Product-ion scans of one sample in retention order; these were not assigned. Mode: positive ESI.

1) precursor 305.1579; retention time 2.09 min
94.0257 [0.08]
94.0397 [0.14]
95.0519 [0.08]
108.0517 [0.09]
111.0762 [0.08]
122.0367 [0.34]
123.0368 [0.08]
135.0413 [0.08]
135.0806 [0.09]
137.0594 [1.00]
138.0624 [0.38]
149.0605 [0.08]
152.0647 [0.07]
153.0681 [0.16]
159.0366 [0.09]
163.0548 [0.09]
163.1133 [0.10]
170.0765 [0.08]
179.0608 [0.08]
181.0632 [0.19]
182.0780 [0.11]
194.0893 [0.09]
197.0598 [0.12]
198.0642 [0.11]
199.0723 [0.07]
203.1086 [0.10]
213.0916 [0.19]
213.1141 [0.11]
217.0774 [0.08]
225.0896 [0.09]
226.0557 [0.09]
242.0863 [0.07]
242.1164 [0.09]
257.1100 [0.10]
288.0527 [0.09]
305.1581 [0.40]

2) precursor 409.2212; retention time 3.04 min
79.0506 [0.06]
81.0712 [0.07]
95.0501 [0.06]
95.0889 [0.13]
117.0674 [0.07]
123.0441 [0.10]
131.0469 [0.06]
134.0411 [0.07]
134.9951 [0.06]
137.1029 [0.07]
139.0558 [0.06]
140.0556 [0.06]
150.0674 [0.07]
151.0748 [0.06]
154.1104 [0.06]
164.0455 [0.06]
172.0739 [0.06]
173.1362 [0.08]
193.1464 [0.06]
201.0929 [0.07]
205.0489 [0.06]
205.1230 [0.06]
213.0933 [0.06]
216.0839 [0.06]
226.0983 [0.07]
280.1387 [0.09]
311.1325 [0.07]
345.1682 [0.06]
362.7005 [0.06]
389.1922 [0.08]
390.1942 [0.06]
391.2106 [0.07]
392.2101 [0.07]
393.2111 [0.07]
407.2045 [0.18]
409.2182 [1.00]

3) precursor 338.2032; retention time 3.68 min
83.0494 [0.27]
91.0508 [0.24]
98.9765 [0.28]
105.0751 [0.30]
107.0872 [0.43]
108.0579 [0.33]
109.0625 [0.51]
109.1059 [0.33]
110.0586 [0.36]
119.0864 [0.25]
125.1132 [0.31]
135.0766 [0.47]
137.0949 [0.24]
142.0780 [0.24]
144.0741 [0.30]
149.0573 [0.37]
154.0980 [0.27]
161.0572 [0.27]
163.0193 [0.24]
170.0969 [0.26]
177.0917 [0.30]
179.0742 [0.24]
183.0804 [0.29]
189.0482 [0.33]
190.0929 [0.26]
191.1349 [0.27]
193.0891 [0.50]
195.1099 [0.29]
205.0860 [0.29]
211.0811 [0.25]
213.0560 [0.25]
221.1201 [0.24]
225.1255 [0.24]
284.1623 [0.24]
291.1673 [0.25]
338.2007 [1.00]

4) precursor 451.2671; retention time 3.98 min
93.0712 [0.09]
97.0701 [0.05]
107.0833 [0.07]
109.0627 [0.08]
110.1045 [0.06]
123.0794 [0.08]
125.0990 [0.07]
136.1241 [0.05]
139.0477 [0.06]
149.0961 [0.08]
163.0735 [0.06]
163.1139 [0.06]
173.1197 [0.06]
189.0881 [0.07]
189.1179 [0.12]
211.1301 [0.07]
245.1419 [0.06]
249.1377 [0.06]
251.1253 [0.06]
252.1307 [0.07]
255.0957 [0.06]
277.1408 [0.08]
279.1121 [0.05]
333.1700 [0.07]
335.1825 [0.49]
336.1871 [0.13]
351.1722 [0.05]
377.1915 [0.12]
389.2393 [0.08]
391.2068 [0.06]
393.2215 [0.17]
405.2152 [0.05]
431.2215 [0.08]
433.2540 [0.13]
449.2478 [0.32]
451.2648 [1.00]

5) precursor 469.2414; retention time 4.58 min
91.0545 [0.09]
93.0684 [0.11]
96.0916 [0.10]
105.0712 [0.09]
109.0663 [0.25]
109.1026 [0.16]
111.0798 [0.19]
117.0911 [0.12]
125.0641 [0.11]
125.0975 [0.18]
135.1154 [0.09]
139.0792 [0.10]
145.1013 [0.14]
149.0927 [0.11]
162.1153 [0.10]
170.9941 [0.09]
173.0956 [0.14]
181.0837 [0.16]
183.1084 [0.10]
191.1077 [0.10]
195.0995 [0.12]
203.1086 [0.09]
203.1380 [0.12]
205.1251 [0.09]
221.1212 [0.10]
221.1719 [0.10]
227.1091 [0.18]
227.1288 [0.13]
247.1752 [0.14]
265.1354 [0.15]
279.0492 [0.10]
351.2140 [0.11]
377.1086 [0.09]
466.2517 [0.15]
467.2621 [0.21]
469.2407 [1.00]

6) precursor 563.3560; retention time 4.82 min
95.0845 [0.08]
123.0812 [0.06]
125.0974 [0.07]
137.0918 [0.07]
143.0715 [0.08]
153.0912 [0.08]
171.1063 [0.07]
195.1065 [0.10]
203.1097 [0.11]
213.1210 [0.10]
217.1472 [0.11]
227.1251 [0.07]
249.1097 [0.07]
251.1324 [0.08]
265.1436 [0.09]
267.1601 [0.07]
277.2792 [0.06]
289.1627 [0.06]
295.1212 [0.06]
295.1671 [0.08]
307.1594 [0.07]
317.1720 [0.08]
335.2236 [0.08]
336.2190 [0.07]
351.2129 [0.07]
413.1379 [0.06]
415.2306 [0.06]
447.2299 [0.08]
447.2734 [0.23]
449.2979 [0.10]
463.2703 [0.07]
489.2881 [0.07]
503.3042 [0.07]
505.3141 [0.06]
561.3376 [0.46]
563.3540 [1.00]

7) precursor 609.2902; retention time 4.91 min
123.0436 [0.10]
125.0936 [0.11]
133.1022 [0.08]
135.1131 [0.09]
151.0769 [0.07]
155.1053 [0.09]
163.1100 [0.09]
171.1010 [0.11]
177.0891 [0.08]
184.0753 [0.08]
189.1176 [0.07]
193.1202 [0.08]
209.0768 [0.22]
211.0927 [0.09]
227.1293 [0.28]
245.1373 [0.20]
249.1545 [0.08]
275.2006 [0.09]
279.1559 [0.08]
291.1564 [0.09]
291.1923 [0.12]
293.2084 [0.09]
385.2581 [0.10]
387.1993 [0.08]
387.2357 [0.11]
405.2237 [0.08]
421.1845 [0.18]
423.2018 [0.13]
431.2537 [0.08]
435.1988 [0.20]
455.2557 [0.08]
593.3364 [0.10]
607.2692 [0.09]
607.3021 [0.08]
607.3522 [0.11]
609.2875 [1.00]

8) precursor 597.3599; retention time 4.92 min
107.0872 [0.25]
117.0761 [0.12]
123.0777 [0.14]
127.1125 [0.12]
135.1168 [0.15]
145.1031 [0.14]
151.1103 [0.13]
153.0919 [0.19]
175.1105 [0.13]
183.1371 [0.11]
184.0746 [0.10]
189.1066 [0.14]
193.0911 [0.11]
195.1068 [0.14]
202.1393 [0.12]
205.1270 [0.10]
209.1142 [0.10]
213.1649 [0.17]
215.1395 [0.11]
227.1286 [0.13]
228.0784 [0.12]
235.0984 [0.11]
237.1185 [0.13]
241.1105 [0.11]
249.1846 [0.11]
295.1499 [0.17]
381.2291 [0.11]
405.1421 [0.11]
407.2465 [0.13]
409.1782 [0.15]
410.2038 [0.11]
423.1973 [0.14]
437.2101 [0.15]
545.3749 [0.11]
595.3429 [0.25]
597.3602 [1.00]

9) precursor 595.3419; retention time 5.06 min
123.0833 [0.09]
125.0990 [0.14]
139.0737 [0.18]
153.0924 [0.13]
155.1069 [0.11]
183.0370 [0.10]
191.1084 [0.10]
193.1242 [0.12]
196.1030 [0.10]
205.1240 [0.14]
207.1311 [0.11]
221.1214 [0.10]
227.1285 [0.31]
233.1533 [0.10]
237.1468 [0.12]
239.1340 [0.10]
245.1376 [0.11]
246.1384 [0.14]
249.1868 [0.10]
275.2033 [0.10]
307.1859 [0.11]
313.1692 [0.10]
343.2281 [0.10]
351.2130 [0.26]
353.2373 [0.10]
377.1878 [0.17]
393.1928 [0.10]
397.2188 [0.10]
407.2424 [0.19]
409.1813 [0.18]
410.2626 [0.13]
544.3775 [0.12]
551.2589 [0.13]
592.3123 [0.13]
593.3277 [0.18]
595.3397 [1.00]

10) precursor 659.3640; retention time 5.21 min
107.0830 [0.12]
111.0784 [0.09]
125.0942 [0.13]
135.0819 [0.17]
135.1175 [0.11]
153.0937 [0.10]
161.0925 [0.13]
161.1380 [0.09]
163.0777 [0.12]
163.1094 [0.13]
165.0870 [0.10]
167.1093 [0.11]
175.1465 [0.09]
184.0732 [0.12]
189.1122 [0.28]
191.1036 [0.12]
227.1281 [1.00]
228.1311 [0.12]
245.1382 [0.44]
245.1781 [0.09]
291.1569 [0.09]
311.1247 [0.10]
314.1785 [0.10]
315.1895 [0.14]
333.2014 [0.09]
379.2074 [0.09]
383.2013 [0.10]
397.2209 [0.15]
415.2321 [0.19]
453.2437 [0.19]
454.2533 [0.20]
471.2603 [0.12]
540.2476 [0.11]
601.3297 [0.09]
624.3541 [0.14]
657.3520 [0.16]

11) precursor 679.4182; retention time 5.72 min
131.0873 [0.03]
145.1039 [0.04]
147.1163 [0.05]
149.0963 [0.04]
167.1046 [0.04]
183.1066 [0.05]
184.0721 [0.14]
189.1107 [0.05]
190.1259 [0.04]
195.1107 [0.04]
203.1021 [0.03]
209.1179 [0.05]
219.1363 [0.04]
227.1268 [0.07]
228.1333 [0.04]
231.1022 [0.03]
278.2251 [0.04]
301.1827 [0.04]
331.1856 [0.05]
367.2413 [0.04]
369.2417 [0.03]
409.1910 [0.04]
435.2335 [0.04]
439.2392 [0.05]
447.2540 [0.04]
451.2777 [0.03]
454.2493 [0.04]
471.3079 [0.05]
475.2428 [0.04]
477.2414 [0.04]
491.2169 [0.04]
492.3175 [0.06]
643.4357 [0.04]
676.3383 [0.04]
677.3533 [0.23]
679.4180 [1.00]

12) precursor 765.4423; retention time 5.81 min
94.0742 [0.07]
109.0956 [0.06]
211.0987 [0.07]
213.1158 [0.08]
227.1293 [0.21]
228.1295 [0.14]
265.1293 [0.06]
273.1902 [0.06]
275.1281 [0.06]
275.2012 [0.07]
297.2408 [0.07]
299.1528 [0.07]
305.1912 [0.06]
322.1782 [0.08]
331.1909 [0.07]
333.2067 [0.08]
353.2365 [0.06]
363.2179 [0.08]
366.1529 [0.06]
391.2463 [0.06]
407.2013 [0.08]
415.2244 [0.07]
416.2120 [0.06]
437.2177 [0.13]
453.2549 [0.10]
519.2876 [0.06]
575.2734 [0.06]
577.3365 [0.15]
579.3467 [0.09]
581.3396 [0.07]
607.3141 [0.07]
709.4623 [0.09]
761.4088 [0.06]
762.4351 [0.07]
763.4246 [0.18]
765.4362 [1.00]

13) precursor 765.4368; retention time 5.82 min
98.1030 [0.05]
108.0910 [0.06]
123.1120 [0.07]
187.1118 [0.07]
189.0947 [0.07]
189.1155 [0.07]
189.1714 [0.05]
190.1236 [0.05]
213.1243 [0.07]
219.1290 [0.05]
221.1157 [0.05]
227.1280 [0.11]
233.1231 [0.06]
253.1086 [0.05]
261.1781 [0.05]
295.2318 [0.07]
311.1711 [0.06]
351.2195 [0.06]
371.0654 [0.05]
381.1856 [0.05]
389.3259 [0.05]
391.2426 [0.07]
398.2196 [0.07]
399.2292 [0.07]
424.1592 [0.09]
437.2195 [0.09]
438.2111 [0.07]
548.2852 [0.05]
577.3367 [0.15]
578.3332 [0.06]
579.3242 [0.07]
579.3560 [0.07]
595.3379 [0.08]
731.4434 [0.07]
763.4229 [0.25]
765.4374 [1.00]

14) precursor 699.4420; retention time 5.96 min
107.0818 [0.08]
111.0774 [0.11]
125.0958 [0.07]
147.1205 [0.05]
153.0926 [0.06]
167.1097 [0.07]
169.1089 [0.09]
179.1089 [0.06]
183.1090 [0.06]
187.1486 [0.07]
205.1249 [0.09]
221.1468 [0.08]
225.0778 [0.06]
227.1241 [0.09]
229.1322 [0.06]
233.1955 [0.07]
257.2514 [0.05]
271.1750 [0.06]
277.2194 [0.06]
279.1625 [0.05]
288.1678 [0.07]
310.6691 [0.05]
318.2260 [0.05]
322.2173 [0.05]
339.0650 [0.06]
371.1648 [0.08]
371.2294 [0.05]
379.2621 [0.06]
455.2947 [0.07]
495.3488 [0.06]
509.3283 [0.06]
605.4201 [0.40]
679.4310 [0.06]
697.3358 [0.06]
697.4041 [0.14]
699.4435 [1.00]

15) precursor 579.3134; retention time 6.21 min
127.1192 [0.08]
135.1122 [0.08]
138.0619 [0.08]
145.1110 [0.08]
151.1107 [0.10]
163.1147 [0.14]
171.1244 [0.09]
175.0936 [0.08]
176.0729 [0.08]
184.0707 [0.10]
189.1075 [0.11]
201.1091 [0.08]
205.1172 [0.08]
209.0804 [0.31]
211.1274 [0.11]
224.1470 [0.08]
227.1271 [0.10]
259.1033 [0.09]
291.1979 [0.09]
301.1439 [0.09]
314.2209 [0.08]
323.1724 [0.08]
325.2521 [0.08]
335.0579 [0.08]
369.2290 [0.09]
391.2052 [0.26]
392.2203 [0.09]
393.2249 [0.20]
394.2315 [0.09]
411.1891 [0.08]
435.2031 [0.19]
436.2408 [0.09]
443.1774 [0.08]
576.3179 [0.11]
577.3354 [0.32]
579.3151 [1.00]

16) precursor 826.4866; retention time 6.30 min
97.1012 [0.03]
109.1021 [0.03]
125.0954 [0.07]
133.1005 [0.03]
135.0792 [0.03]
144.0909 [0.03]
163.1108 [0.04]
171.1047 [0.07]
175.0992 [0.03]
189.1131 [0.14]
207.1393 [0.04]
227.0569 [0.03]
227.1282 [0.74]
228.1075 [0.03]
228.1325 [0.08]
229.1336 [0.04]
239.2343 [0.07]
240.2405 [0.03]
245.1380 [1.00]
246.1406 [0.17]
247.1455 [0.04]
257.2486 [0.03]
267.1572 [0.04]
279.0471 [0.03]
313.2740 [0.70]
314.2762 [0.20]
315.2802 [0.07]
320.2256 [0.03]
378.0840 [0.03]
431.1562 [0.03]
483.3068 [0.03]
483.3672 [0.43]
484.3690 [0.28]
485.3830 [0.04]
823.4512 [0.04]
824.4659 [0.04]

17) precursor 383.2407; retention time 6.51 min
99.0441 [0.07]
103.0569 [0.07]
105.0669 [0.06]
109.0310 [0.07]
125.0820 [0.07]
129.0575 [0.06]
149.0646 [0.07]
153.0724 [0.16]
156.1044 [0.07]
171.0827 [0.09]
215.0213 [0.06]
227.0809 [0.04]
228.0919 [0.11]
229.1020 [0.08]
233.0335 [0.11]
245.0690 [0.04]
245.1544 [0.04]
251.0472 [0.13]
256.9951 [0.06]
283.2604 [0.06]
299.1593 [0.06]
324.3256 [0.18]
325.9132 [0.06]
327.0250 [0.08]
327.0783 [1.00]
328.0771 [0.06]
351.2141 [0.06]
369.1230 [0.07]

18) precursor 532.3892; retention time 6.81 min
97.0721 [0.03]
109.0995 [0.04]
111.0780 [0.03]
131.0878 [0.03]
133.0882 [0.05]
141.0566 [0.03]
148.1201 [0.03]
175.1490 [0.03]
177.1154 [0.04]
183.1422 [0.03]
185.1365 [0.03]
197.1167 [0.03]
198.1217 [0.03]
209.1208 [0.03]
215.1100 [0.03]
218.1642 [0.03]
228.1384 [0.03]
233.1344 [0.03]
235.1263 [0.09]
241.1349 [0.03]
253.1084 [0.04]
261.1586 [0.03]
284.0277 [0.04]
295.1495 [0.03]
299.2141 [0.03]
311.2967 [0.17]
313.0953 [0.03]
313.2986 [0.03]
339.2479 [0.03]
386.3137 [0.03]
413.2343 [0.05]
445.2959 [0.03]
513.3573 [0.04]
529.3470 [0.07]
529.9447 [0.04]
532.3872 [1.00]

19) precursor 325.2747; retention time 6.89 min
79.0525 [0.09]
98.9749 [0.10]
107.0829 [0.08]
109.0914 [0.09]
119.0879 [0.15]
161.1339 [0.08]
184.2044 [0.18]
185.2196 [0.07]
186.2205 [1.00]
187.1420 [0.09]
188.2056 [0.09]
211.2202 [0.08]
221.1011 [0.08]
229.1535 [0.09]
241.9556 [0.09]
255.1499 [0.08]
267.2314 [0.09]
280.2318 [0.08]
291.2702 [0.07]
310.3314 [0.07]

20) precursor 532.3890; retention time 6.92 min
107.0863 [0.04]
123.0767 [0.04]
127.1103 [0.04]
149.1351 [0.04]
153.1305 [0.04]
167.1438 [0.04]
187.1418 [0.05]
193.1251 [0.07]
195.1019 [0.04]
197.1138 [0.04]
205.1161 [0.04]
212.1385 [0.04]
233.1144 [0.11]
233.1529 [0.04]
235.1263 [0.08]
261.1504 [0.05]
263.2356 [0.04]
268.1729 [0.04]
285.1736 [0.05]
303.1901 [0.05]
305.1410 [0.04]
312.0993 [0.04]
319.1525 [0.05]
319.2298 [0.04]
320.1579 [0.07]
321.2399 [0.11]
322.2432 [0.08]
409.3277 [0.04]
448.0743 [0.04]
481.3611 [0.05]
529.2725 [0.11]
529.3473 [0.10]
529.3932 [0.06]
530.2766 [0.04]
530.3550 [0.04]
532.3889 [1.00]

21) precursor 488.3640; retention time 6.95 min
81.0676 [0.09]
95.0655 [0.09]
95.0888 [0.10]
96.0447 [0.11]
99.0460 [0.11]
119.0819 [0.10]
123.0832 [0.11]
135.1269 [0.10]
147.0804 [0.10]
149.0592 [0.11]
151.1123 [0.12]
157.0936 [0.09]
173.0050 [0.10]
173.0976 [0.14]
174.1306 [0.09]
175.9987 [0.09]
179.1007 [0.10]
183.0999 [0.13]
191.1430 [0.12]
202.1702 [0.09]
203.1791 [0.09]
217.0127 [0.10]
217.0802 [0.11]
217.1173 [0.09]
240.1186 [0.12]
241.0298 [0.10]
279.0756 [0.10]
291.3131 [0.09]
317.1679 [0.09]
331.1871 [0.09]
339.1636 [0.10]
339.2553 [0.09]
341.6915 [0.11]
449.6602 [0.10]
469.3304 [0.13]
488.3619 [1.00]

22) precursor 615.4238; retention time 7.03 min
83.9968 [0.07]
99.0820 [0.07]
109.0998 [0.13]
133.1038 [0.09]
135.0832 [0.08]
135.1195 [0.09]
137.1370 [0.07]
159.1193 [0.07]
163.1492 [0.09]
167.1080 [0.10]
169.0806 [0.07]
172.0272 [0.08]
191.1432 [0.09]
207.1018 [0.08]
211.0886 [0.07]
221.1338 [0.08]
225.1647 [0.07]
227.1345 [0.14]
241.1572 [0.12]
249.1234 [0.07]
249.1548 [0.07]
275.1736 [0.08]
279.1682 [0.08]
301.1816 [0.08]
317.1729 [0.08]
335.1421 [0.07]
336.2258 [0.07]
345.2033 [0.10]
348.2242 [0.07]
359.1712 [0.08]
370.3030 [0.07]
399.3313 [0.08]
417.2711 [0.11]
439.3217 [0.07]
444.1505 [0.08]
615.4219 [1.00]

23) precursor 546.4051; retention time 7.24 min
95.0463 [0.02]
95.0909 [0.02]
99.0799 [0.02]
107.0873 [0.02]
111.0785 [0.03]
121.0285 [0.02]
145.1039 [0.02]
149.0574 [0.02]
163.1110 [0.02]
165.1674 [0.03]
168.0979 [0.02]
171.0985 [0.02]
173.0944 [0.02]
184.0789 [0.02]
192.0088 [0.02]
201.1666 [0.02]
202.1507 [0.02]
207.1647 [0.02]
233.1135 [0.03]
235.1338 [0.02]
248.1234 [0.02]
249.1107 [0.02]
264.0927 [0.02]
265.1358 [0.02]
307.1447 [0.02]
333.1580 [0.02]
334.1729 [0.02]
335.2550 [0.03]
340.3393 [0.02]
365.1893 [0.02]
407.8645 [0.02]
469.2357 [0.02]
489.3562 [0.03]
525.2641 [0.02]
527.3863 [0.02]
546.4046 [1.00]

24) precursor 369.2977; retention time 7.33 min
85.0384 [0.10]
95.0493 [0.12]
95.0851 [0.08]
149.1363 [0.06]
183.1156 [0.08]
243.1248 [0.08]
250.1017 [0.08]
255.1692 [0.08]
267.2834 [0.10]
324.3267 [0.05]
339.1642 [0.10]
369.2955 [1.00]

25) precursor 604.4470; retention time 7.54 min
81.0678 [0.06]
93.0686 [0.06]
121.1031 [0.08]
123.0835 [0.05]
125.0131 [0.06]
135.1179 [0.05]
136.1198 [0.06]
137.0988 [0.05]
153.0188 [0.06]
167.1080 [0.05]
171.1034 [0.06]
175.1005 [0.05]
177.1105 [0.05]
189.1115 [0.06]
202.1367 [0.05]
215.1339 [0.05]
218.0530 [0.06]
227.1293 [0.06]
251.2432 [0.06]
279.1187 [0.06]
291.1903 [0.05]
293.1980 [0.05]
294.1862 [0.05]
298.2328 [0.06]
308.2068 [0.06]
311.3719 [0.05]
325.1843 [0.05]
351.1736 [0.06]
411.2299 [0.06]
415.2484 [0.06]
423.3131 [0.05]
427.3512 [0.07]
428.3531 [0.09]
602.3579 [0.06]
602.4067 [0.07]
604.4468 [1.00]

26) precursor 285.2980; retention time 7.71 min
79.0578 [0.44]
88.0730 [0.40]
91.0528 [0.39]
93.0728 [0.39]
95.0856 [0.31]
99.0622 [0.52]
102.0906 [0.76]
103.0988 [0.40]
107.0873 [0.40]
108.0882 [0.30]
111.0778 [0.39]
112.0632 [0.32]
116.1086 [0.48]
121.1026 [0.26]
123.0813 [0.36]
124.0842 [0.37]
125.1356 [0.37]
135.1152 [1.00]
149.1110 [0.45]
172.1734 [0.38]
195.1037 [0.36]
240.2211 [0.36]
285.2971 [0.71]

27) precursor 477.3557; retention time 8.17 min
105.0691 [0.10]
107.0883 [0.05]
109.1081 [0.08]
121.0957 [0.07]
127.0768 [0.08]
132.0865 [0.06]
133.1023 [0.14]
147.1188 [0.06]
153.0531 [0.05]
153.1332 [0.07]
159.1176 [0.08]
171.1377 [0.08]
180.0699 [0.06]
187.1476 [0.06]
189.1717 [0.07]
191.1407 [0.07]
191.1820 [0.08]
201.1583 [0.07]
211.0994 [0.06]
225.0423 [0.06]
231.1718 [0.06]
293.1761 [0.07]
295.2461 [0.07]
332.1449 [0.06]
365.1961 [0.07]
405.2388 [0.07]
443.2739 [0.06]
474.3792 [0.06]
475.3286 [0.04]
477.3547 [1.00]

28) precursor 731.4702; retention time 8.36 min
125.0971 [0.02]
133.0904 [0.02]
163.1087 [0.02]
173.1205 [0.02]
181.1177 [0.02]
184.0814 [0.02]
189.1118 [0.02]
209.1221 [0.04]
211.0963 [0.02]
227.1297 [0.09]
228.1296 [0.04]
231.0688 [0.02]
249.0675 [0.02]
249.1104 [0.22]
250.1149 [0.06]
251.0932 [0.02]
338.3439 [0.03]
377.3060 [0.02]
419.2393 [0.02]
453.2520 [0.02]
466.3623 [0.02]
475.2306 [0.10]
476.2369 [0.05]
505.3510 [0.06]
506.3485 [0.03]
507.3571 [0.02]
523.3903 [0.02]
543.3652 [0.20]
544.3654 [0.05]
545.3662 [0.03]
577.4115 [0.03]
619.4253 [0.02]
728.5138 [0.02]
729.4116 [0.03]
729.5023 [0.05]
731.4706 [1.00]

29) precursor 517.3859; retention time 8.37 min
95.0816 [0.03]
107.0823 [0.02]
109.1003 [0.03]
123.1186 [0.04]
133.1045 [0.02]
137.0948 [0.03]
139.1145 [0.03]
145.0887 [0.03]
146.1058 [0.02]
163.1093 [0.04]
177.0864 [0.03]
177.1341 [0.03]
182.0767 [0.03]
185.1313 [0.03]
185.1882 [0.03]
191.1734 [0.03]
193.0476 [0.03]
199.1070 [0.02]
199.1341 [0.02]
208.0799 [0.03]
233.1128 [0.13]
234.1168 [0.03]
235.1325 [0.04]
237.1073 [0.03]
239.1180 [0.02]
250.0385 [0.03]
254.2410 [0.02]
261.1464 [1.00]
262.1492 [0.11]
262.2155 [0.02]
263.1615 [0.06]
267.1563 [0.03]
292.1672 [0.03]
308.8535 [0.03]
515.3676 [0.04]
517.3853 [0.21]

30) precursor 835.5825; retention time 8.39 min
97.1033 [0.06]
109.1077 [0.06]
127.1166 [0.06]
135.1197 [0.06]
167.0893 [0.09]
167.1099 [0.06]
179.1031 [0.06]
184.0567 [0.07]
186.0369 [0.07]
200.1462 [0.06]
209.1109 [0.08]
211.1380 [0.06]
213.1863 [0.06]
223.1312 [0.06]
261.1792 [0.08]
295.2257 [0.06]
319.1103 [0.06]
333.1662 [0.06]
333.2027 [0.06]
353.2251 [0.12]
364.1740 [0.08]
379.2223 [0.07]
452.2646 [0.07]
491.3659 [0.06]
533.4062 [0.06]
578.3418 [0.06]
579.3483 [0.18]
633.4343 [0.07]
645.4767 [0.06]
647.4722 [0.07]
653.4426 [0.07]
817.5645 [0.06]
832.5470 [0.08]
833.0166 [0.07]
833.5649 [0.21]
835.5822 [1.00]

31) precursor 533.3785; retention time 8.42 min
95.0842 [0.02]
101.0577 [0.02]
111.1201 [0.02]
119.0839 [0.03]
123.0012 [0.02]
124.0786 [0.02]
131.0876 [0.02]
149.0958 [0.03]
166.0935 [0.02]
169.0488 [0.02]
177.1654 [0.04]
187.1277 [0.02]
193.1246 [0.02]
194.1246 [0.02]
209.1138 [0.03]
219.1047 [0.02]
233.1096 [0.02]
247.0897 [0.02]
249.1081 [0.04]
251.1254 [0.07]
254.2562 [0.02]
263.1411 [0.02]
270.2338 [0.02]
277.1351 [0.04]
279.1537 [0.02]
309.1362 [0.03]
363.2206 [0.02]
368.1930 [0.02]
424.3469 [0.02]
474.3901 [0.02]
493.3771 [0.02]
514.4017 [0.02]
515.6626 [0.02]
531.3641 [0.05]
531.4992 [0.02]
533.3787 [1.00]

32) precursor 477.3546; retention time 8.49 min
81.0731 [0.07]
85.0972 [0.06]
93.0696 [0.06]
109.0477 [0.06]
121.0613 [0.04]
125.0865 [0.06]
127.0761 [0.04]
133.1012 [0.06]
135.0810 [0.06]
156.1095 [0.06]
170.0737 [0.07]
173.0341 [0.06]
174.0047 [0.07]
177.0520 [0.07]
177.1315 [0.06]
177.1607 [0.09]
190.1204 [0.06]
191.0717 [0.06]
194.0867 [0.10]
219.0959 [0.10]
281.0562 [0.06]
365.1854 [0.07]
367.1785 [0.06]
417.2637 [0.05]
419.3072 [0.04]
475.3637 [0.10]
477.3554 [1.00]

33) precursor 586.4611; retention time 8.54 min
109.0690 [0.24]
125.0589 [0.31]
137.0948 [0.20]
139.0744 [0.29]
139.1105 [0.20]
145.1046 [0.22]
147.1160 [0.20]
151.0405 [0.21]
153.0898 [0.34]
155.0758 [0.29]
155.0800 [0.27]
155.1057 [0.39]
167.1092 [0.29]
168.1054 [0.27]
177.0863 [0.26]
177.1250 [0.28]
193.0531 [0.54]
195.1009 [0.29]
209.1210 [0.20]
213.0754 [1.00]
221.1532 [0.20]
223.1361 [0.24]
229.1622 [0.20]
233.1514 [0.29]
233.2227 [0.20]
251.1670 [0.20]
275.1660 [0.24]
293.1741 [0.52]
295.2304 [0.24]
303.1536 [0.43]
315.1650 [0.32]
331.1496 [0.49]
347.2224 [0.20]
427.3495 [0.34]
529.4937 [0.21]
565.4467 [0.22]

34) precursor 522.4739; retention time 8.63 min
81.0660 [0.40]
85.1023 [0.98]
95.0871 [0.53]
95.1027 [0.47]
99.0542 [0.36]
99.0820 [0.35]
109.0749 [0.36]
109.1028 [0.35]
111.1184 [0.59]
117.0908 [0.92]
123.1100 [0.35]
124.0886 [1.00]
125.0599 [0.52]
131.0890 [0.42]
133.1013 [0.36]
137.0508 [0.40]
147.1188 [0.59]
151.1142 [0.61]
159.0872 [0.38]
175.1482 [0.41]
177.0920 [0.35]
194.1341 [0.36]
197.2269 [0.44]
199.7739 [0.38]
213.2134 [0.40]
250.1458 [0.44]
251.1550 [0.66]
251.1928 [0.40]
266.2527 [0.36]
277.1402 [0.36]
296.1498 [0.60]
313.3070 [0.57]
487.4191 [0.52]
505.4496 [0.40]
519.2527 [0.41]
520.3774 [0.72]

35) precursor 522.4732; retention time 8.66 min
85.1010 [0.80]
117.0611 [0.28]
135.1186 [0.36]
137.0881 [0.28]
153.1332 [0.27]
155.1085 [0.34]
159.1248 [0.32]
163.1467 [0.28]
169.0495 [0.29]
172.1369 [0.28]
181.0680 [0.28]
182.1253 [0.27]
185.8964 [0.32]
191.1792 [0.33]
195.1008 [0.34]
197.2265 [0.43]
221.1131 [0.57]
223.1328 [1.00]
225.1075 [0.25]
233.1805 [0.38]
235.1339 [0.39]
236.1376 [0.40]
249.1113 [0.30]
255.2672 [0.61]
268.2989 [0.25]
271.3262 [0.36]
277.0904 [0.27]
291.2085 [0.30]
303.1929 [0.29]
331.1982 [0.30]
347.1807 [0.27]
465.1725 [0.27]
485.2888 [0.28]
503.3349 [0.32]
505.4366 [0.24]
519.3932 [0.65]

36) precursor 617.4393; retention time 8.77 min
95.0877 [0.03]
99.0443 [0.03]
159.1189 [0.03]
167.1001 [0.02]
173.1322 [0.03]
175.1503 [0.03]
183.1048 [0.03]
189.1132 [0.03]
191.1460 [0.02]
197.1167 [0.03]
235.1288 [0.04]
253.1931 [0.03]
275.1623 [0.03]
281.2110 [0.03]
305.1784 [0.04]
309.2060 [0.03]
317.1691 [0.03]
331.1520 [0.07]
332.1545 [0.06]
333.1695 [0.29]
334.1720 [0.06]
335.1544 [0.02]
335.1843 [0.06]
359.1851 [0.03]
361.2340 [0.03]
362.2029 [0.03]
362.2397 [0.03]
363.2219 [0.04]
383.3620 [0.03]
393.3517 [0.04]
405.3386 [0.02]
411.3531 [0.02]
581.4486 [0.03]
615.4261 [0.18]
615.5909 [0.05]
617.4396 [1.00]

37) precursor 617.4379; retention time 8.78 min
95.0861 [0.02]
105.0660 [0.01]
119.0886 [0.02]
125.0981 [0.01]
167.1056 [0.02]
173.0999 [0.02]
181.0847 [0.02]
189.1099 [0.01]
189.1398 [0.01]
191.1129 [0.01]
195.1008 [0.04]
197.0764 [0.02]
211.0910 [0.02]
235.1122 [0.01]
243.1898 [0.01]
263.1312 [0.02]
299.2814 [0.01]
309.2806 [0.01]
317.1718 [0.02]
331.1510 [0.07]
333.1658 [0.18]
334.1708 [0.03]
335.1836 [0.04]
354.1013 [0.01]
361.2031 [0.02]
362.2677 [0.02]
363.1635 [0.02]
381.3514 [0.01]
395.3572 [0.02]
410.3550 [0.01]
479.3621 [0.02]
573.4496 [0.01]
614.4670 [0.02]
615.4234 [0.10]
615.5760 [0.02]
617.4385 [1.00]

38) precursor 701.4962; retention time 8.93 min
97.0664 [0.05]
141.0877 [0.06]
143.0840 [0.05]
145.1016 [0.06]
177.0893 [0.06]
183.1119 [0.05]
219.1322 [0.06]
234.1182 [0.05]
235.1324 [0.06]
243.1405 [0.05]
261.1464 [0.27]
299.0600 [0.05]
303.1591 [0.06]
305.1755 [0.07]
317.1772 [0.20]
319.1832 [0.07]
345.2046 [0.05]
345.2392 [0.07]
361.2480 [0.08]
415.2060 [0.10]
416.2119 [0.08]
416.2448 [0.05]
417.2277 [0.54]
418.2315 [0.11]
419.2378 [0.08]
429.2788 [0.05]
440.3857 [0.06]
443.2466 [0.10]
444.2503 [0.06]
545.4137 [0.16]
546.4193 [0.06]
588.4280 [0.06]
698.4852 [0.08]
698.9498 [0.10]
699.4807 [0.33]
701.4966 [1.00]

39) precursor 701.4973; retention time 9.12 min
108.0871 [0.05]
121.0987 [0.08]
124.0914 [0.05]
151.1156 [0.06]
175.1126 [0.11]
181.0815 [0.07]
223.0926 [0.07]
230.1073 [0.05]
265.1652 [0.05]
307.2651 [0.06]
317.1746 [0.05]
318.1685 [0.06]
319.1903 [0.06]
362.2370 [0.05]
387.2164 [0.05]
391.1796 [0.06]
392.2093 [0.09]
401.2289 [0.09]
403.2505 [0.13]
411.3618 [0.05]
415.2141 [0.27]
417.2245 [0.61]
418.2310 [0.19]
419.2431 [0.11]
420.2467 [0.05]
443.2731 [0.05]
445.2583 [0.05]
445.2950 [0.06]
459.3842 [0.10]
501.4036 [0.07]
502.3929 [0.06]
563.4135 [0.05]
647.4836 [0.06]
698.4636 [0.05]
699.4828 [0.32]
701.5014 [1.00]

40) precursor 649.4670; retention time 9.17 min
99.0452 [0.10]
100.1212 [0.11]
119.0820 [0.10]
120.0881 [0.11]
149.1010 [0.10]
151.1101 [0.17]
169.1191 [0.12]
195.1450 [0.09]
197.1364 [0.11]
203.1086 [0.10]
211.0926 [0.60]
213.0766 [0.15]
223.0911 [0.10]
227.1499 [0.10]
227.1828 [0.09]
233.0748 [0.30]
237.1134 [0.12]
252.1464 [0.11]
269.1251 [0.11]
279.2240 [0.09]
289.2154 [0.10]
333.1655 [0.29]
334.1736 [0.31]
335.1823 [0.21]
337.1769 [0.12]
343.2322 [0.14]
359.2143 [0.11]
361.2030 [0.16]
367.2376 [0.10]
395.2581 [0.10]
537.3355 [0.11]
543.4116 [0.10]
628.7581 [0.10]
646.4720 [0.62]
647.4755 [1.00]
649.4715 [0.67]

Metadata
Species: Homo sapiens
Instrument: maXis
Study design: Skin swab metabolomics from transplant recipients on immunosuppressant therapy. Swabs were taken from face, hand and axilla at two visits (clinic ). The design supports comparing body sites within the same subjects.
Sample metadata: treatment: immunosuppressant therapy after organ transplant; side: Right; time: lab visit; extract: methanol 100%; method: reverse phase C18, ESI positive, maXis Impact HD; clinical group: transplant recipients, chronic illness; material: hand skin swab
Project: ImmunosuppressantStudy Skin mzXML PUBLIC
